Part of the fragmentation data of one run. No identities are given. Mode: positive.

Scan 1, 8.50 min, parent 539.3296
47.935 | 5
82.086 | 5
181.905 | 6
252.885 | 5
277.121 | 6
309.120 | 6
339.983 | 6
367.137 | 6
386.179 | 6
392.892 | 6
425.333 | 5
441.215 | 18
442.221 | 7
495.926 | 7
497.277 | 100
497.976 | 6
498.279 | 36
539.324 | 11

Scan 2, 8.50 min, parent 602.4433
119.046 | 9
135.076 | 9
207.062 | 19
225.074 | 27
243.085 | 8
281.138 | 16
293.171 | 8
337.211 | 8
427.207 | 9
433.251 | 11
435.399 | 8
488.302 | 12
490.305 | 24
491.300 | 9
493.283 | 19
545.373 | 12
599.373 | 9
602.442 | 100

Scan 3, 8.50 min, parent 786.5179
136.110 | 25
216.110 | 16
226.951 | 17
227.141 | 16
232.891 | 16
254.152 | 21
272.170 | 21
300.156 | 19
301.155 | 18
346.161 | 41
364.168 | 16
442.223 | 18
505.260 | 16
614.362 | 45
726.484 | 18
727.494 | 16
783.901 | 15
786.508 | 100

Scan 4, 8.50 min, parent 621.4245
108.082 | 11
135.003 | 10
220.182 | 11
265.960 | 10
307.097 | 11
338.330 | 11
483.808 | 10
484.044 | 11
489.300 | 11
493.341 | 10
553.387 | 30
557.535 | 10
581.491 | 10
593.343 | 10
618.396 | 15
618.464 | 15
619.398 | 14
621.417 | 100

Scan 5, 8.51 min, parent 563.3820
105.078 | 33
158.965 | 47
205.124 | 41
229.976 | 36
240.112 | 46
251.047 | 89
307.110 | 53
363.169 | 64
396.003 | 37
419.214 | 36
419.247 | 34
420.238 | 41
449.212 | 33
527.278 | 37
559.395 | 36
560.399 | 42
561.350 | 100
561.396 | 46

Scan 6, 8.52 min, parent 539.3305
110.107 | 4
122.106 | 4
133.070 | 3
196.101 | 3
251.062 | 4
295.962 | 3
313.175 | 3
371.133 | 4
385.152 | 7
421.210 | 3
441.217 | 27
442.222 | 10
497.279 | 100
498.284 | 47
499.282 | 5
516.272 | 3
535.855 | 4
537.335 | 4

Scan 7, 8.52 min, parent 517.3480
149.048 | 15
190.127 | 14
251.047 | 89
252.049 | 19
254.055 | 14
254.286 | 14
307.106 | 90
308.106 | 21
316.229 | 16
363.171 | 100
364.179 | 24
365.176 | 15
381.166 | 14
407.254 | 20
479.336 | 15
515.352 | 14
515.398 | 17
515.434 | 17

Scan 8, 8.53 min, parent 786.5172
153.060 | 16
156.181 | 15
233.078 | 15
255.179 | 15
280.101 | 18
282.150 | 19
300.161 | 29
318.172 | 21
361.212 | 27
474.307 | 18
496.277 | 15
554.342 | 20
615.371 | 18
617.404 | 20
666.479 | 16
692.272 | 15
726.490 | 18
786.514 | 100

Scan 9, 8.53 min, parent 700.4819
158.964 | 15
183.066 | 10
184.891 | 11
228.133 | 11
256.133 | 17
281.055 | 12
284.126 | 16
302.140 | 16
320.148 | 29
322.153 | 10
402.286 | 12
416.203 | 30
472.260 | 15
528.328 | 29
588.354 | 11
640.450 | 28
641.456 | 15
700.472 | 100

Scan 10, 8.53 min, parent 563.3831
158.967 | 28
226.948 | 22
251.050 | 23
281.308 | 12
307.112 | 32
337.218 | 14
338.096 | 12
363.174 | 15
364.171 | 21
393.169 | 13
419.226 | 15
449.207 | 14
481.264 | 13
526.890 | 13
560.392 | 18
561.333 | 22
561.397 | 12
563.376 | 100

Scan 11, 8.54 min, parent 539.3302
49.020 | 20
145.100 | 21
160.978 | 20
182.889 | 19
184.897 | 20
197.976 | 27
202.901 | 20
254.233 | 21
282.261 | 20
312.792 | 18
338.346 | 19
441.215 | 25
442.218 | 28
443.232 | 18
497.279 | 100
498.279 | 42
537.324 | 31
539.328 | 36

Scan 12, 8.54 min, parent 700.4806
165.056 | 18
228.137 | 16
229.139 | 10
246.147 | 26
256.131 | 13
261.111 | 10
274.137 | 16
292.153 | 16
302.142 | 16
320.150 | 31
321.157 | 18
416.205 | 12
417.209 | 12
432.925 | 12
528.335 | 25
588.364 | 13
640.454 | 11
700.475 | 100

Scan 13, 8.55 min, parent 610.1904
147.068 | 58
221.086 | 54
240.091 | 34
267.000 | 38
268.001 | 50
281.050 | 38
285.005 | 100
286.016 | 36
300.057 | 33
355.066 | 83
356.068 | 74
357.064 | 34
400.987 | 69
415.037 | 36
418.998 | 53
548.405 | 39
607.885 | 33
608.406 | 46

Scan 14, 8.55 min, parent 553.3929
154.106 | 21
189.160 | 23
194.946 | 22
217.192 | 22
241.957 | 23
268.095 | 21
270.214 | 28
287.144 | 22
298.350 | 23
313.172 | 21
352.094 | 26
374.370 | 24
454.460 | 21
524.071 | 23
536.510 | 25
550.633 | 40
551.366 | 55
553.392 | 100

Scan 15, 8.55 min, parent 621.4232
122.100 | 14
161.013 | 17
194.946 | 15
213.216 | 13
226.950 | 13
246.127 | 12
275.887 | 13
357.079 | 13
406.329 | 15
419.419 | 14
459.356 | 13
513.008 | 13
534.355 | 13
566.297 | 12
577.440 | 12
617.167 | 12
619.404 | 36
621.416 | 100

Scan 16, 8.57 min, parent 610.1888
147.065 | 27
149.045 | 28
221.085 | 42
239.094 | 69
267.000 | 34
267.997 | 27
281.053 | 39
282.049 | 25
285.012 | 81
286.011 | 33
299.062 | 42
344.975 | 38
355.069 | 100
356.069 | 39
357.067 | 40
400.982 | 29
402.976 | 35
415.033 | 31

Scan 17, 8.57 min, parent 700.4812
201.130 | 15
228.143 | 18
246.146 | 27
256.133 | 18
274.141 | 13
275.142 | 14
292.154 | 11
302.145 | 12
320.150 | 35
321.172 | 12
398.185 | 13
416.196 | 12
417.197 | 11
528.325 | 32
529.355 | 13
640.456 | 12
641.462 | 21
700.480 | 100

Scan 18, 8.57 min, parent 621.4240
91.006 | 13
124.087 | 12
131.089 | 11
147.108 | 13
175.950 | 12
180.106 | 14
189.091 | 12
193.078 | 11
214.088 | 14
255.154 | 12
311.280 | 11
357.094 | 11
399.231 | 14
463.264 | 11
547.343 | 13
554.795 | 13
619.141 | 12
621.420 | 100

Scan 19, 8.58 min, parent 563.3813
123.118 | 9
143.162 | 8
158.969 | 8
199.089 | 10
219.209 | 9
226.955 | 15
247.944 | 12
250.149 | 8
253.133 | 13
257.137 | 9
298.963 | 8
363.164 | 18
507.209 | 9
515.445 | 10
528.308 | 10
561.402 | 20
561.514 | 9
563.376 | 100

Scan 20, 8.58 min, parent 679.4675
107.966 | 46
125.060 | 34
128.949 | 36
182.190 | 37
185.095 | 43
201.125 | 37
201.167 | 35
239.093 | 68
241.125 | 39
256.141 | 36
291.229 | 39
335.037 | 40
355.067 | 39
409.259 | 37
415.057 | 53
455.199 | 50
570.706 | 43
677.446 | 100

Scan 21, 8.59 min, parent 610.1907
147.066 | 33
149.044 | 51
167.056 | 39
221.082 | 100
239.096 | 43
240.092 | 23
266.999 | 81
281.052 | 55
282.051 | 25
285.012 | 46
286.013 | 28
287.006 | 31
299.058 | 51
355.069 | 83
356.072 | 41
357.062 | 44
400.980 | 43
418.989 | 25

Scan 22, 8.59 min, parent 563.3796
107.972 | 17
133.088 | 16
133.988 | 13
143.116 | 14
158.967 | 12
159.124 | 14
165.107 | 14
186.076 | 12
282.277 | 12
294.963 | 12
351.216 | 14
363.170 | 14
371.233 | 13
476.277 | 14
525.391 | 14
560.421 | 12
561.387 | 27
563.376 | 100

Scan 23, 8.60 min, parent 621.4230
102.094 | 14
107.076 | 18
147.084 | 13
181.047 | 16
226.940 | 14
239.090 | 17
299.334 | 15
311.290 | 19
519.379 | 13
559.413 | 13
573.353 | 14
600.692 | 15
618.131 | 13
618.291 | 13
619.124 | 13
619.391 | 16
619.442 | 35
621.422 | 100

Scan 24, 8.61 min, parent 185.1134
100.954 | 24
114.950 | 33
116.970 | 61
118.966 | 29
129.037 | 36
143.076 | 25
144.075 | 27
154.064 | 28
155.062 | 100
156.104 | 35
158.074 | 28
167.067 | 26
168.070 | 31
169.077 | 76
170.084 | 69
170.135 | 35
171.100 | 42
183.088 | 35

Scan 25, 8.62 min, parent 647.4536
132.041 | 20
191.066 | 20
192.953 | 21
242.049 | 20
256.127 | 21
308.896 | 20
309.204 | 21
346.288 | 20
362.204 | 20
381.266 | 21
438.795 | 22
480.268 | 20
530.858 | 21
535.317 | 56
536.328 | 46
645.493 | 24
645.897 | 27
647.444 | 100

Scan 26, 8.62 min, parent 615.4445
97.867 | 22
190.797 | 20
209.042 | 23
221.080 | 33
266.989 | 28
267.014 | 25
268.997 | 37
272.288 | 22
283.045 | 32
286.011 | 37
357.067 | 40
390.185 | 61
403.986 | 22
502.313 | 100
503.320 | 48
536.301 | 20
613.403 | 21
615.437 | 88

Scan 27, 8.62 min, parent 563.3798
108.913 | 10
132.987 | 14
147.110 | 11
160.879 | 11
184.888 | 19
186.125 | 10
225.928 | 10
226.952 | 10
291.099 | 10
320.016 | 12
339.140 | 11
345.333 | 10
347.173 | 10
395.185 | 11
451.242 | 10
526.953 | 12
561.388 | 26
563.377 | 100

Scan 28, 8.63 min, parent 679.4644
129.987 | 14
225.040 | 17
238.167 | 14
290.074 | 14
331.856 | 14
341.025 | 14
352.220 | 14
376.204 | 14
451.324 | 15
542.213 | 15
555.375 | 16
618.916 | 17
676.417 | 17
676.470 | 31
676.779 | 15
677.410 | 20
677.455 | 17
679.457 | 100

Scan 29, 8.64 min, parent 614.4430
147.064 | 17
149.043 | 12
222.082 | 10
266.996 | 11
281.053 | 10
282.056 | 13
283.048 | 11
301.043 | 9
356.079 | 10
357.066 | 22
372.182 | 15
390.191 | 38
391.190 | 9
446.252 | 10
502.312 | 44
503.319 | 12
612.410 | 11
614.435 | 100

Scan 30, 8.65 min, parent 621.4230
133.079 | 15
185.100 | 14
185.881 | 15
192.102 | 14
200.070 | 14
216.928 | 18
265.967 | 20
269.131 | 19
293.901 | 21
315.203 | 14
489.349 | 20
557.300 | 14
606.854 | 15
616.502 | 16
618.882 | 15
619.045 | 17
619.401 | 52
621.415 | 100

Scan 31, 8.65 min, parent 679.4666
185.122 | 18
200.938 | 19
224.957 | 22
271.143 | 17
295.267 | 17
324.989 | 17
483.340 | 20
551.318 | 20
552.340 | 20
557.141 | 19
582.370 | 18
607.502 | 19
623.376 | 18
640.688 | 21
676.495 | 18
677.462 | 34
677.935 | 20
679.457 | 100

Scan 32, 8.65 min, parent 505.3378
133.079 | 13
162.997 | 12
163.984 | 13
171.099 | 13
184.885 | 12
215.149 | 16
217.081 | 12
218.140 | 13
284.076 | 12
303.259 | 16
303.314 | 16
326.282 | 13
347.170 | 12
371.229 | 12
420.879 | 13
463.310 | 12
473.398 | 15
505.335 | 100

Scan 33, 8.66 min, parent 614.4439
147.113 | 19
149.044 | 21
167.060 | 21
222.121 | 21
270.973 | 30
283.054 | 20
285.014 | 19
299.065 | 21
301.041 | 20
356.147 | 21
390.186 | 45
390.192 | 50
401.989 | 23
420.983 | 29
446.249 | 22
502.307 | 86
612.408 | 20
614.442 | 100

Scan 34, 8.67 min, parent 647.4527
129.989 | 32
150.102 | 36
158.969 | 29
205.763 | 38
212.130 | 37
251.044 | 29
268.841 | 29
375.155 | 30
406.092 | 31
434.354 | 36
517.295 | 30
535.315 | 100
575.332 | 36
582.097 | 28
625.903 | 28
643.766 | 31
645.069 | 28
645.499 | 59

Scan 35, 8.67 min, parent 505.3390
94.062 | 27
107.968 | 27
151.150 | 15
157.103 | 15
184.894 | 20
215.085 | 15
230.142 | 19
234.017 | 17
243.135 | 15
264.130 | 15
304.967 | 18
359.207 | 21
376.324 | 15
433.289 | 17
502.384 | 15
502.446 | 19
503.394 | 16
505.338 | 100

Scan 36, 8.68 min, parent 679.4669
152.123 | 13
153.055 | 13
232.813 | 12
281.689 | 15
285.013 | 17
295.090 | 13
327.214 | 13
332.201 | 14
359.871 | 14
371.237 | 13
377.739 | 13
392.282 | 17
525.343 | 14
614.414 | 15
649.769 | 18
677.464 | 24
677.775 | 14
679.462 | 100

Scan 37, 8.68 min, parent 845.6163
207.105 | 49
279.090 | 48
337.091 | 42
343.225 | 35
381.310 | 35
382.987 | 33
415.231 | 27
433.343 | 28
561.278 | 32
561.341 | 38
641.440 | 30
669.428 | 37
682.462 | 28
733.470 | 73
759.581 | 44
784.276 | 30
844.069 | 46
845.609 | 100

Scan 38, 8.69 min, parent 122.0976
83.097 | 17
88.104 | 24
92.051 | 20
92.109 | 7
105.055 | 14
106.065 | 100
106.994 | 9
107.023 | 8
107.073 | 93
108.057 | 23
108.076 | 16
120.017 | 22
120.077 | 16
122.100 | 53

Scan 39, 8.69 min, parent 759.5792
133.086 | 18
136.121 | 18
149.048 | 21
158.962 | 20
164.137 | 18
181.020 | 19
207.139 | 19
207.861 | 18
284.817 | 19
400.910 | 18
409.262 | 20
535.320 | 33
545.709 | 19
647.442 | 39
648.445 | 21
744.613 | 20
757.454 | 20
759.573 | 100

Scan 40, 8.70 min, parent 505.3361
121.075 | 12
129.986 | 16
171.065 | 13
185.886 | 11
243.057 | 11
260.124 | 18
260.150 | 13
293.154 | 13
301.224 | 12
340.035 | 11
344.099 | 11
351.000 | 15
368.343 | 14
371.195 | 14
463.276 | 12
503.317 | 13
503.365 | 14
505.329 | 100

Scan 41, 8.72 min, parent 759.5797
129.984 | 17
222.114 | 17
226.946 | 20
326.962 | 25
341.025 | 17
415.039 | 15
421.274 | 15
435.290 | 22
535.328 | 36
563.357 | 15
569.320 | 17
647.449 | 55
648.445 | 25
669.419 | 16
722.526 | 16
730.719 | 16
756.460 | 15
759.568 | 100

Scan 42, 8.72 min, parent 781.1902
101.061 | 25
208.116 | 25
237.997 | 23
266.996 | 30
341.029 | 21
357.066 | 43
358.078 | 21
359.020 | 27
366.240 | 22
443.268 | 23
566.370 | 23
646.412 | 21
719.805 | 21
729.557 | 36
778.603 | 21
779.486 | 42
779.498 | 24
781.190 | 100

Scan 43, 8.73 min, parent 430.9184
149.014 | 50
158.963 | 30
163.144 | 29
175.155 | 46
182.998 | 34
211.142 | 22
216.072 | 34
246.129 | 28
258.195 | 29
259.206 | 25
301.123 | 29
311.292 | 22
317.078 | 26
321.167 | 36
428.382 | 34
429.241 | 22
429.324 | 100
429.372 | 40

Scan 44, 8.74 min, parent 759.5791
122.099 | 36
149.051 | 42
281.061 | 35
299.068 | 51
363.364 | 35
390.226 | 37
423.188 | 53
424.189 | 36
530.024 | 40
535.320 | 35
536.335 | 36
573.480 | 39
611.900 | 40
647.445 | 100
648.438 | 37
663.421 | 39
757.490 | 64
758.012 | 43

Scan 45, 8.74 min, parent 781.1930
122.093 | 64
158.954 | 55
169.056 | 52
207.070 | 51
225.061 | 52
227.060 | 52
246.839 | 59
266.998 | 100
267.995 | 81
284.898 | 51
284.994 | 51
359.018 | 61
360.056 | 53
461.966 | 53
614.956 | 65
693.983 | 52
778.289 | 69
778.500 | 58

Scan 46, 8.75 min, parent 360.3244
117.065 | 26
120.060 | 22
150.097 | 22
168.082 | 23
214.135 | 25
226.955 | 26
227.078 | 23
248.885 | 27
250.120 | 31
260.234 | 25
297.354 | 32
301.265 | 24
313.340 | 23
341.935 | 26
342.282 | 63
343.283 | 32
344.294 | 22
358.314 | 100

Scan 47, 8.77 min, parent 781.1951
83.958 | 12
122.092 | 13
158.964 | 12
167.067 | 13
284.047 | 19
285.002 | 13
286.021 | 11
300.061 | 17
302.978 | 11
304.973 | 13
355.067 | 17
363.030 | 11
417.026 | 17
420.067 | 12
573.371 | 13
679.434 | 12
777.968 | 13
781.188 | 100

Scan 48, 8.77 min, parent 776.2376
207.024 | 26
223.063 | 77
224.053 | 31
225.042 | 41
265.962 | 33
266.955 | 25
266.998 | 37
281.052 | 48
282.041 | 38
285.009 | 34
286.014 | 32
299.065 | 47
355.070 | 100
356.072 | 43
357.056 | 37
359.026 | 31
592.864 | 25
748.992 | 25

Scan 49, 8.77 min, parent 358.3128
92.049 | 7
136.109 | 7
146.106 | 7
156.066 | 7
165.202 | 7
184.226 | 7
184.794 | 8
186.910 | 7
200.148 | 7
214.123 | 8
216.146 | 7
226.162 | 8
230.159 | 7
258.203 | 10
342.280 | 35
343.282 | 11
344.292 | 10
358.310 | 100

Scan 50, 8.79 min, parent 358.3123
117.072 | 11
127.078 | 14
144.103 | 11
156.088 | 12
163.149 | 10
174.095 | 10
202.120 | 16
203.091 | 10
230.151 | 13
245.162 | 12
264.958 | 11
323.365 | 10
328.262 | 10
342.276 | 30
343.283 | 21
354.184 | 14
356.333 | 11
358.308 | 100

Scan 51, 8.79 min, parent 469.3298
129.986 | 53
184.115 | 49
189.869 | 49
198.976 | 100
219.763 | 66
229.101 | 54
246.188 | 49
271.139 | 58
310.363 | 48
329.166 | 56
333.238 | 47
368.343 | 54
434.212 | 51
466.304 | 49
466.824 | 68
467.345 | 52
467.378 | 53
469.323 | 65

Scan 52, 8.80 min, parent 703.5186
122.097 | 36
129.993 | 39
158.969 | 75
280.200 | 35
306.246 | 42
358.271 | 42
479.263 | 100
494.004 | 42
529.363 | 41
561.380 | 36
571.998 | 42
591.376 | 46
632.361 | 36
634.009 | 39
646.443 | 37
682.346 | 38
700.469 | 51
701.636 | 49

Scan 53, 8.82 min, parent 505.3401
129.989 | 15
138.101 | 11
156.066 | 13
160.085 | 13
165.159 | 11
171.063 | 12
184.886 | 11
185.894 | 11
222.177 | 12
284.821 | 13
301.127 | 13
384.667 | 11
384.788 | 12
433.259 | 13
457.302 | 11
467.333 | 14
503.807 | 12
505.337 | 100

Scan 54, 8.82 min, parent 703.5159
125.129 | 20
158.964 | 19
226.951 | 31
236.817 | 20
249.183 | 20
272.025 | 22
350.940 | 23
365.225 | 22
423.206 | 20
509.429 | 19
559.369 | 22
591.381 | 23
664.337 | 31
666.330 | 21
679.153 | 22
685.449 | 19
700.477 | 21
703.514 | 100

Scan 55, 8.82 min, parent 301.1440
84.080 | 22
91.055 | 60
157.082 | 32
160.110 | 29
169.085 | 30
183.109 | 27
184.115 | 29
196.087 | 32
197.125 | 28
198.155 | 29
200.104 | 30
200.138 | 28
212.234 | 100
213.143 | 30
224.140 | 32
228.128 | 27
237.151 | 32
299.212 | 34

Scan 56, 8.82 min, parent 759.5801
197.981 | 15
208.887 | 14
263.929 | 15
281.051 | 18
285.022 | 15
299.060 | 23
396.899 | 19
438.291 | 20
571.889 | 17
575.374 | 17
647.451 | 30
661.433 | 17
705.943 | 14
756.456 | 14
756.508 | 25
757.542 | 30
758.029 | 40
759.573 | 100

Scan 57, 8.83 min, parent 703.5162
220.088 | 11
226.955 | 22
269.798 | 14
431.236 | 11
461.418 | 11
479.270 | 14
480.262 | 11
567.315 | 11
591.378 | 24
593.404 | 13
618.411 | 12
648.480 | 12
650.748 | 15
664.326 | 24
699.970 | 16
701.361 | 13
701.438 | 13
703.511 | 100

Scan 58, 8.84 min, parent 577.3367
135.110 | 20
150.940 | 24
183.894 | 20
186.938 | 20
222.943 | 35
224.951 | 20
240.959 | 100
242.954 | 54
295.206 | 24
409.150 | 27
411.142 | 27
478.064 | 20
529.383 | 20
529.713 | 27
562.462 | 20
575.367 | 32
575.400 | 28
577.345 | 51

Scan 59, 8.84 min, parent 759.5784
122.097 | 17
186.128 | 20
231.218 | 18
250.193 | 17
261.175 | 21
299.060 | 17
356.075 | 17
391.726 | 17
423.214 | 22
537.399 | 25
646.439 | 18
648.445 | 18
704.532 | 18
731.135 | 21
756.818 | 26
757.489 | 26
757.549 | 39
759.571 | 100

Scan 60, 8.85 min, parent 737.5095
181.050 | 24
189.107 | 19
257.917 | 17
265.954 | 23
335.073 | 17
349.164 | 19
532.474 | 18
533.347 | 19
538.392 | 17
611.900 | 17
627.911 | 22
659.152 | 17
710.446 | 18
719.979 | 21
734.517 | 17
735.480 | 57
735.976 | 21
737.510 | 100

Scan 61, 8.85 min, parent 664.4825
122.099 | 35
216.922 | 35
232.136 | 34
268.000 | 34
278.138 | 46
290.197 | 31
302.140 | 31
331.994 | 38
384.149 | 34
495.280 | 49
502.412 | 33
524.695 | 34
537.381 | 47
545.337 | 42
552.378 | 100
661.457 | 61
662.495 | 47
662.882 | 38

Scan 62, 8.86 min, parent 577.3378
152.133 | 24
154.049 | 29
168.000 | 24
168.937 | 63
174.130 | 24
240.038 | 26
240.960 | 100
241.966 | 23
242.958 | 64
243.110 | 25
243.961 | 40
409.145 | 70
410.157 | 33
411.150 | 53
412.149 | 25
575.360 | 41
575.396 | 39
577.337 | 23

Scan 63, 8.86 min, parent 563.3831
147.079 | 11
180.106 | 11
185.132 | 13
230.112 | 10
232.082 | 12
295.083 | 11
297.138 | 13
313.200 | 9
337.262 | 11
465.158 | 10
480.282 | 11
517.435 | 13
528.815 | 12
560.385 | 14
561.392 | 19
561.430 | 16
561.504 | 16
563.377 | 100

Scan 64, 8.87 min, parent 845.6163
207.136 | 31
208.117 | 21
215.071 | 23
217.085 | 21
234.078 | 28
265.961 | 24
279.081 | 71
280.088 | 25
449.208 | 31
449.246 | 22
537.394 | 32
561.345 | 37
562.341 | 22
663.944 | 22
673.478 | 31
733.488 | 31
842.200 | 23
845.613 | 100

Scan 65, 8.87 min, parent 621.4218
134.087 | 11
146.927 | 11
168.936 | 26
170.942 | 18
188.952 | 11
240.959 | 90
241.961 | 42
242.958 | 100
244.963 | 14
269.014 | 12
409.149 | 51
410.141 | 21
411.141 | 37
537.394 | 21
577.329 | 44
578.334 | 21
579.331 | 57
619.403 | 22

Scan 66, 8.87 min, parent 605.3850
109.102 | 19
158.092 | 19
185.138 | 13
239.099 | 16
251.198 | 17
275.315 | 15
283.127 | 13
370.218 | 15
416.270 | 14
445.345 | 22
518.477 | 16
537.396 | 100
538.406 | 52
585.560 | 15
601.449 | 15
603.373 | 14
603.416 | 27
603.512 | 13

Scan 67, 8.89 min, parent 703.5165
134.082 | 9
149.849 | 8
183.069 | 10
303.287 | 10
334.105 | 8
342.259 | 9
367.135 | 9
415.925 | 9
459.320 | 9
479.258 | 18
591.379 | 30
592.396 | 14
644.363 | 11
645.369 | 14
646.354 | 10
699.990 | 13
701.483 | 10
703.509 | 100

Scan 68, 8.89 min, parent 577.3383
132.105 | 18
160.085 | 22
168.937 | 25
170.938 | 47
171.939 | 18
186.948 | 29
187.958 | 19
194.955 | 22
197.075 | 19
240.960 | 100
409.138 | 24
410.130 | 24
411.145 | 24
412.153 | 21
422.261 | 18
575.327 | 35
575.393 | 23
577.334 | 52

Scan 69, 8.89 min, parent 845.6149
115.071 | 16
151.121 | 13
205.084 | 13
233.080 | 42
279.087 | 70
297.099 | 25
298.096 | 18
306.174 | 14
397.102 | 13
417.313 | 15
537.400 | 23
561.377 | 15
673.483 | 13
733.470 | 20
734.493 | 23
808.020 | 18
843.586 | 20
845.612 | 100

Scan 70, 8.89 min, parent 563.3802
170.088 | 19
217.107 | 14
257.167 | 21
298.185 | 14
310.317 | 15
312.338 | 14
400.389 | 14
439.664 | 19
446.249 | 15
471.469 | 14
506.967 | 19
513.414 | 19
519.320 | 16
529.791 | 18
561.393 | 26
561.450 | 18
561.514 | 17
563.375 | 100

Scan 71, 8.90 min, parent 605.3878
136.115 | 15
149.044 | 18
295.179 | 17
321.229 | 15
330.314 | 16
360.260 | 15
404.293 | 15
537.395 | 100
537.465 | 15
538.401 | 48
539.394 | 19
540.396 | 16
555.972 | 16
561.458 | 15
565.421 | 15
601.459 | 15
603.406 | 16
603.571 | 17

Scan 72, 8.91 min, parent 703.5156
127.143 | 12
150.122 | 11
179.076 | 10
185.076 | 10
228.148 | 10
306.140 | 12
307.153 | 12
319.167 | 12
320.180 | 10
535.307 | 11
538.397 | 11
589.385 | 12
591.385 | 22
592.379 | 21
645.372 | 23
701.370 | 13
701.504 | 47
703.509 | 100

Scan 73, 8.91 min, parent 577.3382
118.080 | 13
168.934 | 18
170.936 | 14
184.118 | 18
186.950 | 27
188.940 | 15
203.182 | 13
222.951 | 15
224.951 | 14
229.270 | 16
240.960 | 100
242.288 | 14
242.955 | 46
345.259 | 14
409.139 | 27
411.142 | 30
575.363 | 20
577.342 | 41

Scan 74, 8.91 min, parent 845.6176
65.047 | 13
233.078 | 18
261.077 | 13
279.085 | 39
297.098 | 26
332.146 | 13
337.094 | 16
391.281 | 19
561.336 | 15
621.355 | 14
673.478 | 15
731.529 | 15
733.492 | 17
734.486 | 22
785.586 | 23
812.546 | 14
843.534 | 14
845.614 | 100

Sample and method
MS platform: maXis
Preparation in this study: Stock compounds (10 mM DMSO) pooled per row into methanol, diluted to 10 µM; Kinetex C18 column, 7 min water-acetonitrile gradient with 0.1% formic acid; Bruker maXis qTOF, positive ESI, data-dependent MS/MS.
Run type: standard
Extract: methanol
Dose: 10 µM
Dataset: NIH Pharmacologically Active Library
